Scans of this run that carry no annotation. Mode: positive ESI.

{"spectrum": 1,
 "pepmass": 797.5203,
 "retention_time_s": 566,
 "peaks": [[797.5203, 100], [184.0554, 27], [519.2908, 18], [495.2898, 4], [520.2944, 4], [737.5495, 2], [543.2966, 2], [283.0071, 1], [521.3019, 1], [496.2965, 1], [335.2530, 1]]}

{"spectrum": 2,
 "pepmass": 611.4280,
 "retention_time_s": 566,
 "peaks": [[355.1814, 100], [611.4289, 98], [297.1956, 36], [85.0007, 28], [359.2137, 25], [609.4175, 23], [608.6693, 23], [177.1445, 18], [337.1664, 16], [356.1868, 15], [357.1960, 13], [135.0951, 13], [353.1618, 12], [609.6761, 11], [311.2448, 10], [195.1574, 10], [609.3320, 9], [335.2506, 9], [553.4340, 8], [299.1862, 8], [223.0497, 8], [137.1094, 7]]}

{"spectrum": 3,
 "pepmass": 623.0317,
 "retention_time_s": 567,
 "peaks": [[623.0312, 100], [540.0034, 78], [477.9855, 32], [558.0135, 26], [393.9638, 19], [475.9902, 19], [455.9834, 17], [415.9665, 13], [413.9717, 11], [331.9459, 10], [541.0069, 8], [351.9532, 7], [289.9316, 5], [457.9787, 5], [478.9831, 4], [291.9290, 4]]}

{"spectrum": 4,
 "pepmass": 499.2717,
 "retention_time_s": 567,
 "peaks": [[499.2712, 100], [181.0294, 31], [184.8714, 16], [109.0402, 9], [158.9454, 7], [285.8038, 6], [284.8022, 6], [262.2364, 6], [162.8884, 5], [215.1211, 5], [237.1339, 5], [313.1251, 5], [177.0704, 5], [181.0621, 5], [161.0617, 4]]}

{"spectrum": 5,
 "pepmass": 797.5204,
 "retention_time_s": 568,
 "peaks": [[184.0551, 100], [797.5199, 98], [283.0088, 13], [519.2917, 10], [543.2816, 7], [185.0585, 7], [629.4593, 7], [794.6657, 7], [371.2528, 5], [540.4736, 5], [631.4947, 5], [737.5337, 5], [739.5547, 4], [128.1220, 4], [795.6706, 4], [544.2932, 4], [625.4316, 4], [738.5532, 4]]}

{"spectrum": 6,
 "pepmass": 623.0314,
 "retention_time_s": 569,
 "peaks": [[623.0314, 100], [540.0040, 85], [477.9854, 32], [558.0156, 28], [393.9639, 19], [475.9897, 16], [455.9830, 16], [413.9720, 15], [415.9667, 11], [331.9462, 9], [541.0068, 9], [351.9517, 8], [289.9330, 6], [457.9796, 5], [373.9565, 4], [353.9477, 4], [478.9850, 4], [290.9160, 4], [329.9502, 4], [291.9271, 4], [395.9600, 4], [333.9390, 4]]}

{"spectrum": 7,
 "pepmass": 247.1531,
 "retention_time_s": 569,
 "peaks": [[124.0634, 100], [148.0661, 26], [165.0934, 15], [107.0358, 8], [125.0657, 7], [230.1407, 5], [118.9452, 4]]}

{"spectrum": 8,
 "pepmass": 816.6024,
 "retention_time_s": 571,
 "peaks": [[816.6022, 100], [184.0549, 37], [798.5897, 36], [814.5820, 24], [104.0810, 22], [799.6024, 17], [132.0785, 12], [814.7214, 4], [687.4744, 4], [761.5528, 4], [185.0605, 4], [369.1991, 3], [86.0677, 3], [190.1040, 3], [813.5527, 3], [602.5518, 3], [307.1406, 3], [800.5901, 3], [284.8015, 3], [105.0860, 2], [645.4506, 2], [797.6223, 2]]}

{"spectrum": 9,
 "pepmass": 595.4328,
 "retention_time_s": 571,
 "peaks": [[595.4345, 100], [339.1846, 57], [593.4133, 31], [337.1666, 14], [340.1900, 13], [341.1972, 11], [310.3002, 10], [343.2181, 10], [592.6753, 9], [90.9498, 9], [323.1935, 7], [105.0428, 6], [593.6756, 6], [95.0585, 5], [342.2040, 4], [311.2916, 4], [184.8740, 4], [204.1193, 4], [209.0824, 4], [309.3147, 4], [133.0787, 4], [121.0377, 3]]}

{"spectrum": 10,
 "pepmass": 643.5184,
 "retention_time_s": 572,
 "peaks": [[500.4799, 100], [518.4907, 100], [262.2404, 75], [501.4846, 37], [519.4941, 35], [280.2518, 28], [263.2430, 16], [520.5015, 12], [502.4886, 8], [281.2552, 5], [256.2503, 5], [640.4602, 5], [245.2142, 5], [625.5082, 5], [341.2015, 5], [334.3014, 4], [97.0747, 4]]}

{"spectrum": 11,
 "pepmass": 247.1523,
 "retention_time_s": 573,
 "peaks": [[124.0632, 100], [148.0661, 24], [165.0949, 12], [107.0340, 11]]}

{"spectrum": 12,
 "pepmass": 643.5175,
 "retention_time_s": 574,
 "peaks": [[500.4793, 100], [518.4905, 90], [262.2407, 63], [501.4840, 38], [519.4945, 32], [280.2515, 25], [263.2417, 18], [520.4974, 10], [339.1850, 9], [502.4870, 6], [281.2569, 6], [334.3007, 5], [355.1819, 5], [256.2518, 5]]}

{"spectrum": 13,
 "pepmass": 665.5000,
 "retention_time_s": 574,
 "peaks": [[665.5020, 100], [540.4748, 99], [558.4854, 93], [147.9924, 69], [541.4789, 51], [538.5168, 46], [375.2430, 25], [559.4881, 24], [129.9793, 18], [622.0349, 16], [663.4769, 12], [560.4996, 11], [284.8047, 10], [539.5309, 10], [597.4455, 8], [663.4319, 8], [662.5456, 8], [265.2583, 7], [609.4672, 6], [542.4745, 6], [300.2800, 6], [662.4670, 6]]}

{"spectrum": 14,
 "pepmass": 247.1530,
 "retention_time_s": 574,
 "peaks": [[124.0636, 100], [148.0648, 23], [165.0940, 16], [107.0360, 8], [83.0321, 7], [125.0640, 6], [123.0571, 5], [121.0778, 4]]}

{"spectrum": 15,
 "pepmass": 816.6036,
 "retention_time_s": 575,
 "peaks": [[816.6018, 100], [184.0561, 41], [798.5924, 33], [814.5917, 21], [104.0806, 21], [799.5977, 13], [132.0800, 7], [800.6016, 7], [813.5383, 7], [178.0891, 6], [813.6255, 5], [185.0600, 5], [472.3620, 4], [105.0859, 3], [283.0094, 3], [197.0636, 3], [814.6850, 3], [490.1547, 3], [759.5330, 3], [177.1470, 3], [814.5280, 3], [173.1138, 2]]}

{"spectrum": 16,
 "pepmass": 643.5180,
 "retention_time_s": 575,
 "peaks": [[500.4804, 100], [518.4899, 94], [262.2406, 69], [519.4953, 37], [501.4830, 33], [280.2508, 26], [263.2455, 14], [520.4999, 13], [337.1692, 7], [502.4915, 6], [281.2564, 6], [256.2509, 5], [641.4629, 4], [245.2125, 4]]}

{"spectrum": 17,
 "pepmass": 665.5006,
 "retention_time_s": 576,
 "peaks": [[147.9924, 100], [540.4744, 88], [558.4832, 86], [665.5001, 86], [559.4900, 40], [538.5159, 35], [541.4772, 28], [129.9792, 23], [663.4528, 15], [622.0260, 13], [539.5249, 12], [300.2762, 11], [542.4836, 11], [375.2425, 10], [560.4979, 8], [284.8018, 8], [282.2703, 7], [166.0044, 7], [352.3098, 6], [311.2840, 6], [519.4967, 6], [663.3690, 6]]}

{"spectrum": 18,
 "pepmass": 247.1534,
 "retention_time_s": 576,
 "peaks": [[124.0631, 100], [148.0660, 26], [165.0898, 13], [230.8768, 7], [149.0665, 6], [80.9178, 5], [117.9336, 5], [83.0326, 5]]}

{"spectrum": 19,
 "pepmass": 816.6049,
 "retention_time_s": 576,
 "peaks": [[816.6039, 100], [184.0565, 44], [798.5903, 29], [814.5857, 27], [104.0805, 18], [799.5940, 16], [132.0787, 13], [800.6047, 11], [184.8717, 5], [146.9613, 5], [191.9901, 5], [158.9434, 5], [283.0115, 4], [761.5527, 4], [759.5363, 4], [284.8032, 4], [813.5748, 4], [342.7631, 4], [629.5471, 3], [675.4121, 3], [138.0119, 3], [128.1214, 3]]}

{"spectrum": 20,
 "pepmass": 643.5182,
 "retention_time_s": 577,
 "peaks": [[518.4910, 100], [500.4799, 97], [262.2403, 68], [519.4932, 37], [501.4839, 37], [280.2518, 27], [263.2455, 17], [520.5002, 16], [502.4926, 11], [640.4810, 6], [641.4564, 6], [641.4882, 6], [334.3017, 5], [264.2541, 5], [256.2521, 5], [95.0581, 5], [281.2542, 4]]}

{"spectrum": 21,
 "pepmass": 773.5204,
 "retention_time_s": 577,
 "peaks": [[773.5206, 100], [184.0553, 51], [519.2910, 13], [495.2893, 10], [520.2938, 5], [770.5529, 5], [771.5557, 4], [431.2519, 3], [496.2986, 3], [771.6256, 3], [185.0568, 3]]}

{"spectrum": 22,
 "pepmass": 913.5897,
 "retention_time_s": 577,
 "peaks": [[913.5901, 100], [910.7212, 7], [911.7219, 6], [659.3621, 4], [517.2794, 3], [657.3468, 3], [773.5234, 2], [104.0817, 2], [660.3618, 2], [774.5255, 2], [910.6310, 1], [184.0545, 1], [518.2802, 1], [910.5472, 1], [911.6270, 1], [851.5826, 1], [687.4843, 1], [684.5218, 1], [661.3696, 1], [510.3932, 1], [550.4835, 1], [637.3920, 1]]}

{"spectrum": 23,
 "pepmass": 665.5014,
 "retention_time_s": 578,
 "peaks": [[665.4987, 100], [558.4855, 96], [147.9924, 86], [540.4745, 81], [541.4777, 39], [538.5145, 38], [559.4841, 35], [622.0359, 25], [663.4637, 16], [284.8039, 14], [300.2791, 13], [339.1852, 11], [542.4840, 10], [539.5212, 9], [137.0366, 9], [560.4934, 8], [597.4475, 8], [90.9499, 7], [129.9800, 7], [662.4277, 7], [599.4565, 7], [355.1754, 6]]}

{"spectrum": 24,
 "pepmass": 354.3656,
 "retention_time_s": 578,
 "peaks": [[354.3656, 100], [102.0664, 5], [116.0836, 4], [184.1533, 2], [90.9498, 2]]}

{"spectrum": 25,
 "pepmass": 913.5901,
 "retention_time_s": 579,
 "peaks": [[913.5899, 100], [910.7220, 5], [659.3620, 5], [911.7203, 4], [657.3492, 3], [517.2734, 3], [911.6393, 2], [660.3657, 2], [510.3902, 1], [104.0812, 1], [773.5271, 1], [684.5361, 1], [910.6361, 1], [851.5604, 1], [313.2604, 1], [311.2483, 1], [518.2742, 1], [658.3444, 1], [774.5260, 1], [314.2645, 1], [184.0545, 1], [910.5691, 1]]}

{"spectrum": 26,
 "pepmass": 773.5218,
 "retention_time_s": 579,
 "peaks": [[184.0549, 100], [773.5190, 50], [519.2891, 7], [771.5506, 6], [770.5588, 6], [495.2916, 5], [770.6126, 4]]}

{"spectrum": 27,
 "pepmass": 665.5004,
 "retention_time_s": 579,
 "peaks": [[558.4821, 100], [665.4988, 80], [147.9918, 66], [540.4749, 63], [541.4760, 38], [538.5168, 34], [559.4891, 33], [622.0313, 22], [539.5190, 16], [663.4622, 14], [542.4937, 9], [129.9803, 9], [284.8010, 8], [97.0739, 8], [158.9439, 8], [597.4458, 7], [663.5215, 7], [607.4263, 6], [339.1846, 6], [149.0751, 6], [662.4935, 6], [145.0800, 5]]}

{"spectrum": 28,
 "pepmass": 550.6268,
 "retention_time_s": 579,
 "peaks": [[550.6269, 100], [296.3210, 4], [299.1894, 4], [300.3155, 3], [298.3390, 3], [184.8791, 3], [548.5527, 2], [547.4299, 2], [321.1713, 2], [297.3176, 2], [107.9404, 2], [119.0614, 2], [123.0556, 2], [356.3858, 2], [209.1045, 1], [123.0947, 1], [548.4252, 1]]}

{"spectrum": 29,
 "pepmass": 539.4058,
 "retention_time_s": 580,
 "peaks": [[539.4053, 100], [283.1552, 24], [282.2679, 17], [536.6098, 5], [284.1585, 5], [195.0987, 4], [264.2528, 4], [299.2945, 4], [537.6171, 3], [169.0828, 3], [283.2723, 2], [536.4387, 2], [537.3920, 2], [184.8686, 2], [199.1313, 2], [537.2558, 2], [537.5216, 2], [107.0591, 2], [147.0981, 2], [499.2699, 2], [281.2789, 2], [131.0627, 2]]}

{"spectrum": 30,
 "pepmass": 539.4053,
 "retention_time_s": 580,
 "peaks": [[539.4033, 100], [282.2685, 24], [283.1562, 24], [536.6100, 9], [283.2735, 8], [264.2569, 6], [499.2759, 4], [537.4323, 4], [299.2968, 3], [200.9329, 3], [285.1695, 3], [119.0616, 3], [537.6073, 3], [93.0424, 3], [536.4324, 3], [365.1596, 2], [226.1495, 2], [309.0974, 2], [145.0828, 2], [184.8696, 2], [284.8033, 2], [265.2572, 2]]}

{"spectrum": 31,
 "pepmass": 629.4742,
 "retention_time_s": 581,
 "peaks": [[629.4708, 100], [373.2267, 43], [627.4538, 28], [374.2306, 14], [626.5232, 13], [325.2060, 10], [343.2149, 7], [626.4565, 4], [327.1830, 4], [226.9368, 4], [135.0572, 4], [339.1864, 4], [627.5375, 4], [341.2084, 4], [133.0782, 3], [284.8072, 3], [370.1947, 3], [184.8746, 3], [581.4216, 3], [326.2110, 3], [340.1918, 3], [189.1090, 2]]}

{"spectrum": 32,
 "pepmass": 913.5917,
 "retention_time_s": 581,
 "peaks": [[913.5878, 100], [910.7220, 71], [911.7176, 64], [684.5285, 39], [683.5175, 32], [911.6457, 18], [910.6387, 17], [517.2729, 16], [773.5172, 16], [910.5753, 14], [510.3822, 14], [611.4527, 11], [104.0804, 10], [659.3621, 9], [132.0794, 9], [851.5590, 9], [591.2673, 8], [685.5363, 8], [597.4504, 7], [781.2048, 7], [909.5883, 7], [910.5085, 7]]}

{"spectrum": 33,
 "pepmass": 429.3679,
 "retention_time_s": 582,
 "peaks": [[165.0714, 100], [163.0926, 22], [191.0891, 16], [429.3704, 14], [177.0735, 13], [205.1052, 11], [149.0760, 11], [219.1225, 10], [135.0576, 10], [166.0743, 10], [427.2994, 8], [187.0948, 6], [201.1123, 6], [184.8718, 5], [137.0729, 5], [233.1401, 5], [145.0800, 5]]}

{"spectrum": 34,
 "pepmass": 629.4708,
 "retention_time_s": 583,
 "peaks": [[629.4628, 100], [627.4584, 84], [626.5141, 31], [627.5256, 29], [626.4454, 26], [373.2237, 22], [371.2096, 21], [343.2115, 20], [351.1841, 18], [213.1130, 13], [279.1635, 12], [323.1850, 11], [184.8696, 11], [372.2148, 10], [158.9426, 9], [325.2045, 9], [299.0464, 8], [285.0758, 8], [133.0763, 8], [207.0953, 7], [374.2295, 7], [342.7672, 7]]}

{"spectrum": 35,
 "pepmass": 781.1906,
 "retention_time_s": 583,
 "peaks": [[781.1918, 100], [184.0548, 14], [611.4661, 8], [355.0604, 7], [518.4931, 6], [723.5290, 6], [357.0599, 6], [779.5049, 5], [500.4838, 5], [299.0510, 4], [610.4802, 4], [501.4865, 4], [358.0566, 4], [280.2522, 3], [255.2014, 3], [262.2461, 3], [284.8029, 3], [356.0587, 3], [766.5840, 3], [472.1514, 3], [337.2585, 2], [777.5887, 2]]}

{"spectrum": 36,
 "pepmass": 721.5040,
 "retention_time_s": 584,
 "peaks": [[721.5038, 100], [465.2560, 25], [718.5245, 19], [719.5090, 18], [323.1843, 7], [569.4559, 6], [419.2462, 6], [466.2680, 4], [226.9350, 4], [352.3214, 4], [571.4561, 4], [463.2439, 4], [579.4379, 4], [717.5294, 4], [279.1438, 4], [327.2189, 4], [158.9456, 4], [495.2946, 3], [572.4656, 3], [464.2524, 3], [97.0750, 3], [325.2077, 3]]}

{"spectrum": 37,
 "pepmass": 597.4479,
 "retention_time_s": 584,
 "peaks": [[341.1992, 100], [597.4473, 89], [595.4314, 84], [339.1841, 43], [342.2035, 20], [343.2134, 16], [577.4182, 12], [340.1919, 10], [277.1684, 9], [327.2210, 9], [237.0958, 8], [90.9508, 8], [184.8687, 8], [344.2226, 7], [594.4278, 7], [147.0936, 7], [133.0786, 6], [235.1164, 6], [553.4731, 6], [159.0594, 6], [277.1310, 6], [93.0450, 6]]}

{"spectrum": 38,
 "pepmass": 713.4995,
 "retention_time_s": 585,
 "peaks": [[713.4976, 100], [369.1967, 25], [429.2198, 12], [370.1986, 6], [653.4739, 5], [438.2961, 4], [711.5444, 3], [430.2225, 3], [654.4747, 2], [213.1107, 2], [297.1757, 2], [387.2111, 2], [431.2245, 2], [652.5408, 1], [315.1865, 1], [269.1766, 1], [591.3670, 1], [648.4426, 1], [193.1044, 1]]}

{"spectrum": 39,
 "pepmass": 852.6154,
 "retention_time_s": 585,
 "peaks": [[667.6038, 100], [668.6080, 45], [184.0556, 28], [713.5051, 13], [669.6128, 9], [224.1861, 8], [849.5704, 8], [632.5312, 7], [687.4811, 7], [253.2765, 7], [309.3075, 6], [155.1595, 6], [113.1090, 6], [850.7246, 5], [85.0738, 5], [428.3114, 5], [708.4691, 5], [99.0901, 5], [323.2609, 5], [147.0978, 5], [852.6066, 4], [688.4796, 4]]}

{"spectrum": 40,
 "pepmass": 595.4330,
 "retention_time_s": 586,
 "peaks": [[595.4343, 100], [593.4077, 82], [341.1996, 72], [339.1854, 33], [277.1666, 31], [237.0971, 30], [337.1612, 27], [593.6838, 16], [479.3365, 15], [323.1886, 15], [342.2033, 13], [310.2990, 12], [337.2696, 12], [592.6833, 12], [223.0781, 11], [549.3870, 10], [149.1124, 10], [284.8069, 10], [592.5279, 10], [340.1864, 9], [313.2651, 9], [592.4164, 9]]}

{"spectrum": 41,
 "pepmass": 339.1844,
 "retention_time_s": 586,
 "peaks": [[339.1894, 100], [337.1192, 39], [337.1802, 30], [337.1525, 28], [183.0463, 27], [337.3293, 27], [131.0612, 22], [209.0625, 21]]}

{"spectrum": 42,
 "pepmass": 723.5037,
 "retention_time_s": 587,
 "peaks": [[723.5054, 100], [469.2739, 20], [721.4971, 16], [571.4684, 9], [495.2850, 7], [720.4907, 6], [470.2821, 6], [465.2580, 5], [285.2333, 4], [685.4380, 3], [572.4709, 3], [466.2547, 3], [284.8015, 2], [496.2886, 2], [216.9070, 2], [123.0179, 2], [469.2271, 2], [301.2048, 2], [391.2501, 2], [341.1971, 2], [203.0310, 2], [495.3443, 2]]}

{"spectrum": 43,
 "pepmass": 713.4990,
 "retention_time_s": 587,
 "peaks": [[713.4987, 100], [711.5421, 42], [369.1950, 13], [429.2193, 9], [653.4839, 8], [711.4188, 5], [654.4785, 4], [346.2639, 4], [651.4893, 4], [370.2020, 3], [328.1871, 3], [184.8702, 3], [430.2297, 3], [387.2037, 3], [309.2109, 3], [315.1876, 3], [438.2947, 2], [261.0631, 2], [123.0575, 2], [645.4598, 2], [652.5112, 2], [161.1194, 2]]}

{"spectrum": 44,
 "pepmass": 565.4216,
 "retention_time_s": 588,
 "peaks": [[565.4212, 100], [309.1729, 20], [282.2698, 8], [310.1744, 8], [310.3000, 8], [130.0624, 6], [159.0945, 4], [563.4143, 4], [299.2971, 4], [133.0787, 4], [311.3055, 4], [562.4196, 3], [184.8707, 3], [90.9483, 3], [563.3712, 3], [171.0991, 3], [309.3233, 3], [107.0577, 3], [185.1170, 3], [227.1596, 3], [284.8040, 2], [163.0901, 2]]}

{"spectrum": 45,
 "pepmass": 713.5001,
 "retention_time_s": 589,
 "peaks": [[713.4992, 100], [711.5365, 47], [369.1980, 17], [653.4758, 9], [429.2212, 8], [654.4813, 4], [370.2048, 4], [711.4601, 4], [438.2981, 3], [711.3527, 3], [711.6339, 3], [121.0802, 2], [329.1991, 2], [252.8741, 2], [371.2088, 2], [177.0725, 2], [135.0916, 2], [346.2666, 2], [598.4879, 2], [239.0703, 2], [579.4432, 2], [430.2185, 2]]}

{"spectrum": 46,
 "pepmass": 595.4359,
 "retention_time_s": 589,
 "peaks": [[595.4307, 100], [337.1679, 62], [593.4206, 47], [341.2003, 46], [343.2166, 30], [323.1892, 24], [339.1858, 24], [592.6758, 20], [577.4292, 15], [342.2077, 13], [579.4338, 11], [593.6832, 11], [340.1866, 10], [593.3027, 10], [184.8710, 9], [593.5494, 9], [193.0636, 9], [338.1712, 9], [119.0614, 9], [131.0625, 8], [339.2890, 8], [237.0984, 8]]}

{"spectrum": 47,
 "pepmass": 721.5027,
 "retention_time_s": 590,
 "peaks": [[721.5016, 100], [571.4691, 93], [572.4716, 46], [465.2584, 44], [569.4541, 28], [719.4885, 26], [466.2605, 19], [570.4575, 13], [573.4748, 9], [315.2205, 8], [327.2245, 6], [161.0018, 6], [463.2397, 5], [313.2033, 4]]}

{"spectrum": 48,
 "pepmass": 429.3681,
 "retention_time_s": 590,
 "peaks": [[165.0715, 100], [191.0897, 20], [205.1056, 19], [429.3695, 18], [167.0508, 16], [163.0921, 15], [166.0755, 12], [149.0751, 12], [177.0726, 11], [151.0544, 10], [219.1236, 9], [175.0943, 7], [201.1107, 6], [233.1378, 5], [179.0892, 5], [207.0871, 5], [135.0569, 5], [137.0731, 5], [187.0925, 5], [203.0909, 4], [173.0783, 4], [275.1926, 4]]}

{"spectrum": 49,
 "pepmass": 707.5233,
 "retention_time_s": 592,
 "peaks": [[707.5234, 100], [705.5082, 41], [451.2770, 24], [449.2598, 7], [452.2805, 6], [450.2639, 2]]}

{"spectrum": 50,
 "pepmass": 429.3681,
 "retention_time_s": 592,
 "peaks": [[165.0713, 100], [205.1055, 23], [163.0928, 23], [191.0894, 18], [149.0740, 16], [177.0717, 14], [429.3682, 13], [166.0753, 11], [219.1242, 11], [201.1100, 9], [427.3023, 9], [177.1072, 6], [187.0941, 6], [175.0935, 5], [167.0496, 5], [233.1402, 5], [189.1136, 4], [95.0593, 4]]}

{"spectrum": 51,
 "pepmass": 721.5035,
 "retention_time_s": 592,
 "peaks": [[571.4687, 100], [721.5008, 81], [569.4513, 42], [719.4859, 34], [465.2562, 33], [572.4680, 30], [463.2421, 23], [570.4533, 21], [315.2196, 10], [466.2564, 9], [172.9990, 7], [556.4618, 7], [464.2431, 7], [573.4742, 7], [161.0014, 6], [313.2054, 5], [581.4565, 5], [327.2222, 5], [580.4394, 4], [701.4737, 4]]}

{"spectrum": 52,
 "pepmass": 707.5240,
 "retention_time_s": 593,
 "peaks": [[707.5236, 100], [705.5081, 31], [451.2783, 25], [452.2816, 7], [449.2611, 5], [633.4502, 2], [377.2015, 2], [450.2663, 2], [453.2827, 1]]}

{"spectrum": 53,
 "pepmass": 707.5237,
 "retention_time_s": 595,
 "peaks": [[707.5234, 100], [705.5085, 88], [451.2794, 24], [449.2625, 18], [452.2815, 11], [377.2023, 8], [633.4487, 8], [450.2653, 5]]}

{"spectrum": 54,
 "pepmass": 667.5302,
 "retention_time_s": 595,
 "peaks": [[137.0391, 100], [147.9932, 59], [540.4758, 46], [665.4971, 43], [558.4862, 42], [284.8069, 30], [560.4943, 25], [177.0745, 23], [411.2768, 20], [203.0912, 18], [622.0234, 17], [542.4930, 17], [175.0565, 17], [135.0935, 16], [129.9794, 16], [153.1061, 15], [189.0702, 15], [109.0750, 14], [409.2690, 14], [215.0946, 14], [541.4753, 14], [346.2672, 14]]}

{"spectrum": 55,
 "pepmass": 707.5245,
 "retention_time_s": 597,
 "peaks": [[707.5221, 100], [705.5081, 55], [452.2766, 37], [451.2785, 27], [704.4692, 12], [449.2619, 10], [705.4463, 6], [453.2884, 4], [608.3906, 4], [551.3182, 4], [105.0422, 4], [565.4203, 4], [369.1972, 4], [607.3926, 3], [284.8012, 3], [377.1928, 3], [123.0176, 3], [325.1702, 3], [343.2112, 3], [200.9321, 3], [334.1987, 3], [349.1607, 3]]}

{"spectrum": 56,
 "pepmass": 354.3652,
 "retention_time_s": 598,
 "peaks": [[354.3647, 100], [352.3465, 6], [219.1253, 4], [90.9465, 4], [123.0546, 4], [184.8710, 4]]}

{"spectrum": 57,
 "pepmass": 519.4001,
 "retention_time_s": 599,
 "peaks": [[519.4004, 100], [517.3684, 17], [252.8655, 6], [355.1762, 5], [211.1355, 5], [516.4045, 5], [165.0705, 4], [157.0797, 3], [193.0640, 3], [517.2594, 3], [131.0488, 3], [296.1329, 3], [381.2127, 3], [517.4777, 3], [109.0767, 3], [184.8786, 3], [93.0418, 3], [291.1027, 3], [293.1589, 3], [291.2204, 3]]}

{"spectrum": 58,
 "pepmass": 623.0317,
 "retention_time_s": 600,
 "peaks": [[540.0035, 100], [623.0312, 99], [477.9855, 38], [558.0140, 33], [393.9641, 20], [475.9894, 19], [455.9824, 17], [415.9661, 14], [413.9721, 12], [541.0057, 12], [331.9455, 11], [351.9529, 7], [290.9165, 7], [289.9316, 6], [457.9790, 6], [353.9487, 6], [395.9601, 5], [269.9250, 5], [287.9371, 5], [125.9674, 4]]}

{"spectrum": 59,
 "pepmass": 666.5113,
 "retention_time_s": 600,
 "peaks": [[666.5110, 100], [438.2963, 30], [602.5104, 30], [611.4644, 16], [374.2948, 13], [355.2161, 11], [603.5128, 11], [439.3011, 8], [558.4813, 4], [147.9924, 4], [375.3008, 3], [560.4998, 3], [411.2802, 3], [542.4893, 3], [604.5320, 3], [540.4741, 3], [440.3078, 2], [284.8038, 2], [663.4315, 2], [664.4901, 2], [622.0258, 2], [559.4944, 2]]}

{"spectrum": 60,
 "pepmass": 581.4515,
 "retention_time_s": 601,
 "peaks": [[581.4528, 100], [325.2047, 31], [579.4398, 29], [327.2206, 12], [323.1850, 10], [133.0805, 7], [579.6607, 7], [326.2053, 7], [578.6615, 6], [107.0602, 5], [147.0994, 5], [324.1906, 4], [578.4197, 4], [282.2680, 3], [328.2351, 3], [296.3209, 3], [267.2581, 3], [268.2900, 3], [300.3128, 3], [578.5991, 3], [173.1157, 3], [249.1313, 3]]}

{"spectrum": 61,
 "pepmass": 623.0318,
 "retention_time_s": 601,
 "peaks": [[623.0317, 100], [540.0039, 75], [477.9852, 27], [558.0159, 22], [475.9902, 17], [393.9649, 16], [455.9842, 14], [415.9666, 9], [541.0073, 9], [413.9708, 8], [331.9467, 8], [351.9527, 6], [289.9326, 5], [457.9802, 4]]}

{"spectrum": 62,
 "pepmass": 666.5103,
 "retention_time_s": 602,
 "peaks": [[666.5128, 100], [611.4644, 43], [438.2917, 34], [355.2168, 28], [602.5161, 26], [612.4955, 24], [540.4739, 17], [147.9937, 16], [603.5162, 14], [622.0319, 14], [374.2934, 10], [560.4962, 10], [664.4781, 9], [663.4591, 7], [365.2263, 7], [664.7341, 6], [558.4738, 6], [283.1915, 5], [375.3016, 5], [559.4864, 5], [411.2792, 5], [609.4277, 5]]}

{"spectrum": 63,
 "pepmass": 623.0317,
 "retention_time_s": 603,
 "peaks": [[623.0318, 100], [540.0038, 90], [477.9846, 31], [558.0157, 29], [393.9649, 22], [475.9891, 21], [455.9825, 18], [413.9698, 13], [415.9679, 13], [541.0057, 12], [351.9496, 7], [331.9450, 7], [367.1805, 6], [457.9787, 5], [289.9310, 5], [329.9493, 5], [395.9604, 4], [373.9574, 4], [478.9876, 4], [353.9497, 4], [333.9390, 4]]}

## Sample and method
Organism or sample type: Sarcophyton glaucum
Instrument: maXis
Method: C18 reverse phase, ESI positive, maXis
Genotype: clade F
Latitude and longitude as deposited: 7.18 N, 134.36 E
Extract: dichloromethane-methanol (1:1)
Material: soft coral tissue, dried
Study: Sarcophyton coral samples from Palau
Keywords: coral
